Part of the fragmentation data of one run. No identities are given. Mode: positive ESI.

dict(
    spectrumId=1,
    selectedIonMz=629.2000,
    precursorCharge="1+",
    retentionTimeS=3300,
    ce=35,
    x=[611.3965,610.5612,593.3703,592.4179,583.2114,356.0724,430.4476,223.2032,597.0980,462.7527,591.1998,445.6848,414.7239,399.1957,444.8582,372.4292,613.3577,370.3391,518.0420,561.2334,537.6964,373.8672,555.4664,348.0569,221.2247,519.5944,368.2741,453.2713],
    int=[100,81,35,34,30,30,21,19,18,18,16,16,16,16,16,13,12,12,11,11,11,11,10,10,10,10,10,10]
)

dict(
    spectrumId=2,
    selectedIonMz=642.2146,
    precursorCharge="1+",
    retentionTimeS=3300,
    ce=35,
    x=[370.9601,355.0414,444.9279,267.0496,429.0604,223.0064,207.1469,281.0575,592.5260,341.0918,623.3440,296.9314,613.2392,191.0276,624.3584,614.3306,251.1370,595.4382],
    int=[100,72,37,29,23,23,13,10,8,7,7,6,4,3,3,2,2,2]
)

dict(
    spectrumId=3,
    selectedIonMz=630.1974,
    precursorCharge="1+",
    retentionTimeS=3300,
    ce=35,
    x=[611.3502,612.4492,559.4729,399.2858,593.3286,595.0176,537.4183,373.0376,353.3441,601.4720,357.1138,485.4153,445.0262,428.9988,583.8421,341.3651,405.7640,370.9123,402.3856,499.3799,300.0262,365.2675,613.3126,433.7222,497.2746,555.5305,576.1395,339.3518],
    int=[100,48,39,30,30,29,26,21,18,18,16,15,14,13,13,12,12,12,11,11,10,10,10,10,10,9,9,9]
)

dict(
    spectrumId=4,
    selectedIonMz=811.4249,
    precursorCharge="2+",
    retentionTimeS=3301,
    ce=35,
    x=[737.0920,736.3089,680.5658,679.8595,1164.5546,788.1356,666.0927,722.6713,1165.5574,793.2754,1221.5024,1222.5142,1065.4270,801.7231,727.6979,794.1119,1066.4952,994.3731,1166.5486,789.0074,308.2696,671.5284,728.6620,723.5289,995.4033,681.4979,439.3035,1223.5861],
    int=[100,89,45,44,27,26,23,21,16,14,10,9,9,9,7,6,6,6,5,5,5,4,4,4,3,3,3,3]
)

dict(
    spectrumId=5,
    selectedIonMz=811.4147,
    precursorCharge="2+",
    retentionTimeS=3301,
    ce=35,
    x=[736.6248,680.0841,737.5493,1164.5767,1165.5710,788.6928,681.0585,787.9451,666.4770,793.5971,722.3391,723.1130,665.7545,1065.4529,1066.4749,802.0581,1222.6537,1221.7117,1166.6947,727.5264,994.4822,792.8318,308.1820,439.2963,555.3003],
    int=[100,41,16,14,13,12,9,8,8,7,7,7,6,6,5,5,5,5,4,4,3,3,3,3,2]
)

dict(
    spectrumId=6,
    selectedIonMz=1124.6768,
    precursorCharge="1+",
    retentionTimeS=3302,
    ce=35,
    x=[1065.6472,1066.6284,1106.6287,1105.5861,994.5891,995.6083,1067.6721,1037.9312,1096.6577,1095.6211,863.5282,1038.8401,1107.6829,864.5364],
    int=[100,94,25,23,8,6,6,4,4,3,3,3,2,2]
)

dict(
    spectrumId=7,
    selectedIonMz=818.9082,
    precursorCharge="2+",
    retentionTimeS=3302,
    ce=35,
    x=[744.3248,801.0218,687.7424,786.6513,745.1741,735.6067,680.1019,809.5245,778.0535,736.3818,1180.6174,688.3929,795.6748,737.0432,1164.6763,796.5914,673.9828,1063.5039,787.5369,801.9622,730.2854,781.2281,689.0257,808.4219,1163.8040,1237.1772,679.0135,731.1417],
    int=[100,76,57,51,44,40,34,21,20,20,20,18,17,17,16,15,14,13,12,11,10,9,9,9,8,8,8,7]
)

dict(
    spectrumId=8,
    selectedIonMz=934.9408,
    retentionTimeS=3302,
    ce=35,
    x=[915.5933,810.4899,829.9952,890.6052,889.9685,692.3388,825.5163,609.5996,918.6251,631.4255,840.5881,641.0795,916.3384,663.5488,906.7869,745.5012,583.3701],
    int=[100,99,98,78,74,64,64,44,38,34,29,28,21,20,15,14,11]
)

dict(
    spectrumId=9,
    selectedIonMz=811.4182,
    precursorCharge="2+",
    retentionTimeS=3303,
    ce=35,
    x=[736.6077,680.0600,737.4833,788.0790,1164.5488,722.7317,666.0743,1165.5541,793.6137,680.9561,1065.4990,1221.6204,789.0502,801.7714,994.4346,1066.5120,1222.5352,723.6218,727.7335,1166.5884,308.2423,728.4232,794.4537,667.0632,995.4730],
    int=[100,48,21,18,16,13,12,10,9,8,7,7,6,6,4,4,4,3,3,3,3,3,2,2,2]
)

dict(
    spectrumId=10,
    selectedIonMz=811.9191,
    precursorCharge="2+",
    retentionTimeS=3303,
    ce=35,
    x=[737.0624,680.2975,788.5255,681.1509,1165.6371,736.3969,666.3399,722.8245,793.6907,738.1612,1164.6980,802.2401,1066.5923,1166.6060,1222.5619,728.1761,995.4750,1065.4694,723.6021,1223.5757,1221.6763,671.7728,789.5493,667.1618,794.6042,1067.6476,1359.6633],
    int=[100,46,20,15,15,14,14,12,10,9,9,7,7,6,6,4,4,4,4,4,4,3,3,3,2,2,2]
)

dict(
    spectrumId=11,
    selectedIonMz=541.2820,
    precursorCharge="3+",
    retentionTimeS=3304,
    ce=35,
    x=[736.5739,491.3943,509.7892,737.4125,680.1434,525.6863,497.9182,582.8456,456.2482],
    int=[100,15,10,9,6,5,5,2,2]
)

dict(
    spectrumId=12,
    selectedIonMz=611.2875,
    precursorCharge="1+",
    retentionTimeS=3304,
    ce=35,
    x=[398.2438,449.2167,397.2221,448.2830,578.2048,450.2692,399.2620,437.1779,195.1219,366.2097,579.2818,369.1767,436.2951,196.1174,236.1167,368.1812,593.4191,367.1528,592.3260,237.1058,365.3641,174.1716,337.2227,414.1757,381.4217],
    int=[100,98,46,45,33,25,19,15,14,11,10,10,8,8,7,7,5,4,4,3,3,3,2,2,2]
)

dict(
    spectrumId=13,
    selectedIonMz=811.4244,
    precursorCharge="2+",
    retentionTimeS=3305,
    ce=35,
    x=[736.6249,680.0790,737.5427,788.1652,1164.5482,1165.5508,681.0817,722.6687,665.8373,793.6988,666.5667,801.7469,1222.5795,1221.5391,1065.4288,789.0797,1166.6163,792.9837,1066.4650,994.4297,727.7545,728.5261,723.5079],
    int=[100,39,16,16,13,10,10,9,7,7,7,6,5,5,5,5,5,4,4,3,2,2,2]
)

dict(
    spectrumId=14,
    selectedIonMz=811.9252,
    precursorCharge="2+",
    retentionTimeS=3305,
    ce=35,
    x=[737.0193,680.2667,681.0458,788.3297,1165.5739,736.3182,722.7927,666.3298,737.9760,1164.6188,789.0056,802.0620,793.6548,1222.5786,727.9724,723.6310,1166.5063,1066.4878,995.3984,667.0577,1223.5637,1067.6479,794.6622,802.7769,1065.4622,1221.4292,439.0765],
    int=[100,32,19,14,12,10,9,8,8,8,8,7,6,6,6,6,6,5,3,3,3,3,3,2,2,2,2]
)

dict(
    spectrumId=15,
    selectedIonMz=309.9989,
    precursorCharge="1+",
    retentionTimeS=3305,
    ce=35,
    x=[282.0032,246.0460,267.9126,244.0561,204.0803,202.1133,245.1978,247.0551,209.1340,176.8788,208.0132,211.1588,210.0763,240.0936,175.0831],
    int=[100,58,53,27,20,9,8,7,7,5,5,3,3,2,2]
)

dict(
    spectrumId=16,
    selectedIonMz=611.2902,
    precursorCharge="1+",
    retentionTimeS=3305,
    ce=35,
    x=[449.2511,398.2792,397.2151,448.1886,578.3000,399.2920,450.3719,195.1147,437.1660,366.2360,369.2892,579.4190,436.2010,236.2361,365.2444,593.2459,368.2723,196.1747,435.1328,577.6176,592.3043,367.2450,237.2571,337.1766,438.1440],
    int=[100,92,40,40,31,18,18,14,12,11,8,8,7,5,5,5,5,5,4,3,3,3,3,3,2]
)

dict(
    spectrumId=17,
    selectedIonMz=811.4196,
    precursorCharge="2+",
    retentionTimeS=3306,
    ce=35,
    x=[736.5708,680.6232,679.8563,737.4832,1164.5543,722.6571,666.0622,788.5659,1165.5470,787.8064,1065.5999,793.1715,1221.5537,801.7651,727.7210,994.4375,1166.4937,794.0907,1222.5481,1066.6130,308.2577,667.0264,723.5721,671.1296],
    int=[100,30,30,18,18,13,12,12,11,9,8,8,6,6,5,4,4,4,4,3,3,3,3,2]
)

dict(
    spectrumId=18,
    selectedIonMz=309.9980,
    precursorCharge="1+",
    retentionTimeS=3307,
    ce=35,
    x=[281.9772,246.0668,267.8926,244.0382,204.0653,247.1115,245.1918,202.1006,177.0167,208.1176,209.1718,239.9855,210.1313,175.0606,211.1644],
    int=[100,55,46,30,20,9,9,8,6,4,4,3,2,2,2]
)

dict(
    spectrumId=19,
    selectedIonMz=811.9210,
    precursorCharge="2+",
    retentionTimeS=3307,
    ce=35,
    x=[736.7607,680.2341,737.5327,788.5698,1165.5704,681.0133,722.9882,802.2059,666.4866,1164.6639,793.6838,1066.4718,1222.5521,1166.5122,1065.5212,995.4490,789.6631,794.5508,728.5162,667.3986,1223.5482,1221.5476,308.2334,665.8621,1067.4878,727.7450,456.1082,672.0568],
    int=[100,49,43,29,22,21,18,14,13,13,11,9,8,7,5,4,4,4,4,3,3,3,3,3,3,3,3,2]
)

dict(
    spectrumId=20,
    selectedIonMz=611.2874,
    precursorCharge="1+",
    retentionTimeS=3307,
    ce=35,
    x=[449.2299,398.2774,397.1722,448.2271,578.2953,450.2564,399.2946,195.0701,437.1869,366.2062,579.2909,436.2628,369.2190,365.2272,196.0661,368.2064,236.2621,593.3511,237.1557,367.2356,438.3428,435.3813,592.3572,224.1653,174.0786],
    int=[100,94,41,40,31,21,17,16,12,9,9,8,7,7,6,6,6,5,4,3,3,2,2,2,2]
)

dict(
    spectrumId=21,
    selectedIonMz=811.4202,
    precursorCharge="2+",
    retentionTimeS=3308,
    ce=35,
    x=[736.5580,680.5828,679.7889,737.4853,1164.5493,788.6043,787.8419,722.6859,1165.5487,793.2162,1065.4783,801.8495,1221.6272,665.7792,666.5327,1066.4703,794.0359,1222.5889,994.4451,1166.6125,308.2154,728.2822,723.5234,727.5284,995.5511,538.2250,456.2071],
    int=[100,34,27,21,18,14,12,11,11,8,7,7,7,6,6,5,4,4,4,4,4,3,3,3,2,2,2]
)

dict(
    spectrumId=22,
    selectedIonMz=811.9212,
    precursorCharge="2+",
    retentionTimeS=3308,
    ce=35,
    x=[736.9738,680.2419,1165.5039,680.9664,788.4217,738.0123,793.6574,722.7839,666.2668,802.1893,1164.4497,1222.5367,789.1068,1066.5461,723.5899,1166.5424,667.0036,727.8472,681.6801,794.5050,1065.5425,995.4821,1067.6051,728.4794,1223.5671,456.2831,994.4529,1221.5671],
    int=[100,34,16,13,13,9,9,9,9,7,7,7,6,6,5,5,5,4,4,4,3,3,3,3,3,3,2,2]
)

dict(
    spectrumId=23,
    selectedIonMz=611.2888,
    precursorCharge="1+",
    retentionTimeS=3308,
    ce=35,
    x=[449.1970,398.2525,397.2438,448.2233,578.2330,450.1661,399.2246,366.2177,437.2122,195.0732,579.2462,436.4584,369.2317,368.1926,365.2170,236.1694,196.1675,593.2790,237.2505,367.3361,435.3398,592.2446,381.0397,175.1813,577.6052,370.1773,224.1483],
    int=[100,95,45,33,26,25,19,17,12,12,10,9,9,6,5,4,4,4,4,3,3,3,3,2,2,2,2]
)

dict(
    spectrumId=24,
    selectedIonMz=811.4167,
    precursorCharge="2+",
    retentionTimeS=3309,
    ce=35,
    x=[736.6028,680.0933,737.5401,1164.5515,788.1373,722.6758,666.1105,1165.5992,793.2042,681.1492,1221.5728,1065.5393,1222.5947,794.0091,789.1227,994.4822,801.6940,1066.5356,727.6157,667.0969,728.3511,1166.6425,723.5764,308.2721,456.1192],
    int=[100,50,17,17,14,13,12,9,8,8,7,7,6,5,4,4,4,3,3,3,3,3,3,2,2]
)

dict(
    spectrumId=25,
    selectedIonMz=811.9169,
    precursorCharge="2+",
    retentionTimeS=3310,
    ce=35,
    x=[737.0110,680.4489,1165.6272,788.3404,666.1783,722.8671,789.1137,738.0942,1066.4736,793.7044,1164.6121,1222.6277,802.5516,1166.6080,723.5622,666.9987,681.5142,794.6046,1065.4716,728.5583,995.4545,1221.4850,308.1741,1067.4646],
    int=[100,47,14,14,10,9,7,7,7,7,6,6,5,5,4,4,4,3,3,3,3,2,2,2]
)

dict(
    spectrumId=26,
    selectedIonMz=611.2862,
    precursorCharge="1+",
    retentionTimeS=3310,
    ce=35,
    x=[398.2706,449.2648,448.2059,397.2252,578.2994,450.2621,399.3553,366.2117,437.2111,195.1112,579.3984,369.2562,236.1755,436.1693,368.1735,196.0347,367.2759,365.1838,237.2688,592.3056,593.2146,577.6976,414.3449],
    int=[100,92,43,37,27,20,18,14,12,11,11,9,7,7,7,6,5,5,4,3,3,3,2]
)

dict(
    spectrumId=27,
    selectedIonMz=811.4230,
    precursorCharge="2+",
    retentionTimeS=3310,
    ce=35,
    x=[736.5743,680.0936,788.0739,737.4990,1164.4680,722.6597,666.0842,1165.4845,1221.6134,793.5595,1065.4364,681.0618,801.7150,789.0522,1222.5405,1066.4866,723.4506,994.4976,727.6871,308.2369,792.7835,456.1409,1166.4053,995.5721],
    int=[100,54,18,18,18,14,14,10,8,7,7,7,7,6,5,5,4,4,3,3,3,3,3,2]
)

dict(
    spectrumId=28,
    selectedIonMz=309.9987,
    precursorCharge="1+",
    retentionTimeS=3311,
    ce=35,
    x=[281.9810,246.0406,268.0071,244.0042,203.9739,245.2492,202.0594,247.0364,177.0465,209.1447,208.0759,211.1471,174.9569,210.0986,225.0314,239.9530],
    int=[100,55,50,27,18,10,9,8,5,5,5,3,3,2,2,2]
)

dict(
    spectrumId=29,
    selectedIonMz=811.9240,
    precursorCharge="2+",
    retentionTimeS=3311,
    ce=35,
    x=[736.8021,680.2486,737.6058,681.0229,723.0072,1165.6140,788.4102,666.5923,802.2313,793.6833,1164.6255,1066.4722,1222.6409,789.1252,1166.6753,665.9249,728.0421,1223.6377,1065.4832,995.4277,794.4760,1067.5653,1221.5568,728.8240,1359.6990,681.9365,538.2227,308.2200],
    int=[100,51,48,28,27,20,18,14,11,11,10,9,8,8,8,6,6,6,5,4,4,4,4,3,3,3,2,2]
)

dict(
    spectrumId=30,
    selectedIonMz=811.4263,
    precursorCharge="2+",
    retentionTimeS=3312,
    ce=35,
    x=[736.2986,680.1037,736.9232,788.1335,737.5837,1164.5529,722.6646,666.0929,1165.5544,681.0691,1065.5337,1221.5958,1222.5914,727.8058,801.7288,994.3813,793.2747,1166.7209,794.0932,1066.4999,789.1454,666.9310,538.2620,456.2131,308.3242,728.6359,723.4954,995.3552],
    int=[100,86,71,35,31,25,21,19,19,13,13,11,9,8,8,7,7,7,7,7,5,5,5,3,3,3,3,3]
)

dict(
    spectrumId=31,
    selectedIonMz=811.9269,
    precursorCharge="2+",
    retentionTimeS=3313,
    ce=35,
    x=[736.8047,680.4430,737.6010,788.5475,1165.6139,723.0735,666.2253,793.6852,802.2827,1164.6234,1222.6583,1066.5304,681.4950,1166.5884,1065.4524,728.6302,666.9007,995.4634,727.8028,1223.6646,1221.7090,789.5748,994.4406,308.2228,1067.5127,724.0870,671.5131],
    int=[100,58,31,24,19,14,13,11,9,8,7,7,6,5,4,4,4,4,3,3,3,3,2,2,2,2,2]
)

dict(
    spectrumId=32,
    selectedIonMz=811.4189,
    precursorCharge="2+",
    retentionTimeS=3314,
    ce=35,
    x=[736.5764,680.1158,788.1108,1164.5444,737.5403,666.0582,722.6195,1165.5669,681.0511,1065.4783,801.7435,793.5479,1221.5200,1222.5276,994.4113,727.6588,1066.4799,789.0207,792.7878,723.5391,1166.6414,308.1953,995.4838,666.9481,538.2282],
    int=[100,48,20,14,13,13,11,9,8,7,6,6,6,4,4,4,4,3,3,3,3,2,2,2,2]
)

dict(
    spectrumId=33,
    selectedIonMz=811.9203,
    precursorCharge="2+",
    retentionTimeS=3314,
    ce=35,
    x=[736.8098,680.3292,737.4832,788.5781,681.1330,723.0272,1165.5901,666.2582,793.6378,1164.7349,802.1811,1222.5931,1166.5532,1066.5442,728.5911,995.5685,667.0585,789.5081,1065.4487,1221.6973,1223.6218,308.1964,738.4818,1067.4847,994.4190,724.0760,727.7476],
    int=[100,49,39,25,18,17,17,12,10,9,8,8,8,7,6,5,4,4,4,4,3,3,3,3,2,2,2]
)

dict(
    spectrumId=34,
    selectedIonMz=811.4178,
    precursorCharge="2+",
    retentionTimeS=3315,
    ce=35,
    x=[736.6038,680.0840,1164.5907,737.4634,722.6884,666.0323,788.5488,793.5979,1165.5967,681.0057,787.8288,1221.5607,1065.5009,801.8608,1066.5220,1222.6229,727.6868,723.4474,1166.5046,308.2921,994.4540,728.4483,456.1472,995.5419,792.7231,666.9431,671.2370],
    int=[100,51,17,17,16,15,13,10,10,9,7,7,6,5,5,5,4,4,4,3,3,2,2,2,2,2,2]
)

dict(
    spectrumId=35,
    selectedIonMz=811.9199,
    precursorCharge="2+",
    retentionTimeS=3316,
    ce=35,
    x=[737.0707,680.2603,788.5148,736.4480,1165.5825,681.0423,666.2739,793.6469,722.7855,1066.5438,738.0352,1164.5005,723.6233,1166.5206,1222.6335,728.1224,802.4814,667.0208,995.4677,789.4945,1221.7281,801.8356,1065.5393,1223.6775,794.5668,308.2530,1067.5215,994.4565],
    int=[100,44,22,19,16,14,11,10,8,7,7,7,6,6,6,5,5,4,4,4,4,4,3,2,2,2,2,2]
)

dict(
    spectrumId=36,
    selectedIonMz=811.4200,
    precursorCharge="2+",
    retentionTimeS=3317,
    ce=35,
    x=[737.0581,736.2964,680.0479,788.1219,1164.5757,666.1202,722.6641,1165.5507,681.0355,793.1775,1065.5112,1221.5671,994.4869,801.7267,1066.4951,789.0751,727.6841,667.0759,794.0648,1166.5703,1222.5507,728.5622,723.5366,308.1802,456.2541,439.0757,538.2977,1358.6582],
    int=[100,86,77,28,27,20,20,16,15,13,12,10,9,8,7,7,7,6,6,6,6,4,4,4,3,3,3,3]
)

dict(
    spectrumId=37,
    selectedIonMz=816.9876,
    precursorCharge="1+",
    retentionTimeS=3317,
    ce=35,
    x=[439.9332,441.9697,437.9514,440.9522,346.0061,534.0090,438.9268,343.9305,241.9597,536.0344,347.9564,457.6665,619.0461,244.1593,534.9390,621.0089,531.9739,456.9309,443.0107,345.0490,346.9570,533.0402,259.9123,343.2246,459.2800],
    int=[100,42,27,19,17,10,10,8,7,7,6,6,5,5,5,4,3,3,3,3,2,2,2,2,2]
)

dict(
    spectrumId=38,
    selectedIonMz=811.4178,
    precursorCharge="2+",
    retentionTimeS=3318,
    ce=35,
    x=[736.5478,680.0677,788.1183,737.4680,1164.5625,722.6311,666.0209,1165.5521,680.9991,801.7175,1065.5459,793.2398,1221.6021,728.1209,1222.5936,1066.5249,723.5053,994.4382,794.0417,1166.6479,789.0317,308.2742,727.3871,667.0712,456.3510,671.2509,995.5267],
    int=[100,52,20,16,15,13,12,10,9,7,7,6,6,6,4,4,4,4,4,3,3,3,3,3,3,2,2]
)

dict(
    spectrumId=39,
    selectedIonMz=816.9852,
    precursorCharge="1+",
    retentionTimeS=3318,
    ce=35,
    x=[439.9839,441.9946,437.9510,440.9800,439.1118,346.0408,533.9645,457.4689,343.9785,347.8273,242.1591,535.9581,619.1757,534.9180,244.0454,621.1230,531.9971,533.2074,722.9351,458.5118,346.9726,345.0045,442.9880],
    int=[100,52,30,27,21,15,13,8,8,7,7,7,5,5,4,4,4,3,3,3,3,2,2]
)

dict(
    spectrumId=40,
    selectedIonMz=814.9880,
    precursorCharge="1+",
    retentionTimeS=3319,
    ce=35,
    x=[439.9828,437.9348,439.0109,346.0317,343.9656,533.9564,531.9650,242.1053,619.0350,533.1202,440.9512,617.1721,244.0742,456.7635,344.9027,720.9136,618.2449,402.1857],
    int=[100,80,20,17,14,13,10,9,7,5,4,4,3,3,3,2,2,2]
)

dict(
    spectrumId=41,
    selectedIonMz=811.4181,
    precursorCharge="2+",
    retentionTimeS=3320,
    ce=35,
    x=[736.5685,680.0953,737.4947,1164.5790,722.5805,666.0593,1165.5383,787.8816,681.0280,788.5018,1065.5007,1221.6136,728.0473,793.2112,794.0685,801.6343,1222.6218,1066.5043,789.1768,994.4728,308.2761,1166.5940,723.4493,667.0190,456.2396],
    int=[100,49,23,17,14,12,11,11,11,9,8,7,7,7,6,5,5,5,4,4,4,3,3,3,2]
)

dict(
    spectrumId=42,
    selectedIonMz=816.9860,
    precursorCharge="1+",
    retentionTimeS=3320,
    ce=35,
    x=[439.9561,442.0167,437.9883,440.9643,346.0921,534.1021,438.9954,619.0883,244.1098,457.5228,343.9445,242.0139,536.1207,621.0616,620.2225,535.3917,531.9482,348.0190,722.7931,533.0729,345.2223,341.9472,459.4975,443.0490,455.4942,618.0961,458.6661],
    int=[100,43,26,19,14,13,12,10,8,7,7,6,6,5,5,4,4,4,4,3,3,3,3,3,3,2,2]
)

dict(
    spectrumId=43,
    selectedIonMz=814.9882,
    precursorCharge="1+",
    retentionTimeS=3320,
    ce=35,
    x=[439.9638,437.9603,439.0345,344.0112,345.9875,534.0797,531.8943,241.9804,619.1093,617.0833,455.4611,341.9639,441.0155,345.0745,720.9973,533.0089,244.1548,456.7428,259.7982],
    int=[100,85,24,15,15,12,12,8,6,5,5,5,4,3,3,3,3,2,2]
)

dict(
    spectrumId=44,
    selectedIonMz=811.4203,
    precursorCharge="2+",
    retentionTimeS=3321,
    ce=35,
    x=[736.5833,680.1035,737.4902,1164.5342,788.1212,722.6562,681.0090,1165.5273,665.8051,666.6426,793.6674,1065.4634,1221.5752,801.9924,994.4360,1222.6289,1066.4908,727.6498,789.0450,792.8917,723.6362,801.3398,1166.5779,308.1911,780.2086],
    int=[100,48,20,18,17,14,11,9,8,8,7,7,7,6,4,4,4,4,4,4,3,3,3,2,2]
)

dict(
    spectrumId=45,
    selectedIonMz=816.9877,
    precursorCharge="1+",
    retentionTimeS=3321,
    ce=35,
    x=[439.9908,441.9548,438.0233,441.0119,346.0796,439.0200,533.9841,242.1427,343.9792,535.9620,457.8302,619.1223,348.0518,456.8476,534.9489,531.9869,244.1027,620.0870,347.0370,722.8081,344.9603,621.0424,618.4553,533.0466,443.0505],
    int=[100,47,30,22,15,14,13,9,9,7,6,5,5,4,4,4,4,3,3,3,3,2,2,2,2]
)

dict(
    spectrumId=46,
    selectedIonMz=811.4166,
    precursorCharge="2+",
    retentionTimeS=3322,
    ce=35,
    x=[736.2991,680.1070,736.9075,788.1078,737.6754,1164.5309,666.0830,722.6666,681.0272,1165.5565,793.1488,1221.5696,801.6279,1065.5078,728.0864,1066.5947,788.9222,1222.5371,994.4744,723.6058,1166.5725,794.1162,308.2657,456.2240,995.5359,667.1606,1223.6498,780.2578],
    int=[100,92,88,39,30,28,22,19,18,17,15,14,11,11,10,9,8,7,6,6,6,5,5,4,4,4,3,3]
)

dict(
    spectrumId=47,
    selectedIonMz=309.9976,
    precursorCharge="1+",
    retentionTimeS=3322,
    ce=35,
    x=[281.9829,246.0657,267.9545,244.0399,203.9497,247.0758,202.0661,245.0995,177.0249,281.0832,209.0908,208.0883,180.1629,175.0108,210.1617,239.9825,211.1779,225.0607],
    int=[100,59,53,31,19,10,9,8,6,6,5,4,4,3,3,3,3,2]
)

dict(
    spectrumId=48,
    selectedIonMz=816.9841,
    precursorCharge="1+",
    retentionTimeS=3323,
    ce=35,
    x=[440.0114,442.0110,437.9544,441.0226,346.0245,534.0149,439.1448,242.0501,343.9730,535.9800,348.0646,619.1273,457.7672,244.1191,535.0009,345.1243,532.0657,347.0101,457.0688,621.2491,533.1437,620.2589,455.3607,722.9533,443.0729],
    int=[100,50,32,24,19,14,13,8,8,8,6,6,5,4,4,3,3,3,3,3,3,3,3,2,2]
)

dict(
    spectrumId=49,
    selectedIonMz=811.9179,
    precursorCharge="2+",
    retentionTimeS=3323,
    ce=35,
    x=[736.8090,737.5042,680.5856,788.5349,679.9838,1165.5316,722.8828,802.1843,666.2296,793.7519,681.3874,1066.5349,1166.6792,1164.5419,1222.5737,728.6129,667.0806,723.6422,727.8392,995.5745,1065.4977,794.5276,789.5283,1067.5883,994.4949,1221.4637],
    int=[100,39,39,23,20,18,13,11,11,9,8,8,7,7,6,6,5,5,4,4,4,3,3,3,2,2]
)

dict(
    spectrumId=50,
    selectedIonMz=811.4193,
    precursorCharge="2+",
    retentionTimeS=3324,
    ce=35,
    x=[736.6064,679.8043,680.4144,737.4809,788.1298,1164.5066,722.6088,666.1000,1165.4641,681.0530,1065.4755,793.2003,801.7234,793.9890,727.6546,1221.5962,1222.5955,1066.5690,994.5422,789.1650,1166.5747,667.0347,308.2339,723.5848,456.1648,995.5098,538.3534,728.3923],
    int=[100,27,24,20,20,17,14,10,10,8,8,8,7,5,5,5,4,4,4,4,4,4,3,3,3,2,2,2]
)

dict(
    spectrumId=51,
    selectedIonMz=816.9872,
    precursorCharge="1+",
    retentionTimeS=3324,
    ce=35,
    x=[439.9401,441.9441,437.9695,440.9384,534.0353,345.9951,439.0657,343.9750,242.0457,535.9880,348.0540,619.1210,244.1873,532.0399,459.3909,347.2209,535.0187,620.1887,442.9257,621.0695,345.0588],
    int=[100,49,27,19,16,15,15,9,7,7,6,5,4,4,3,3,3,3,3,2,2]
)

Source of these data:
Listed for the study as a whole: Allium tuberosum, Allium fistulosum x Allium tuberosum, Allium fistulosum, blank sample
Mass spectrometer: LTQ-FT (Thermo Fisher Scientific)
This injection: cultivar: Nissatonegi; organism: Allium fistulosum; tissue: leaf
Title: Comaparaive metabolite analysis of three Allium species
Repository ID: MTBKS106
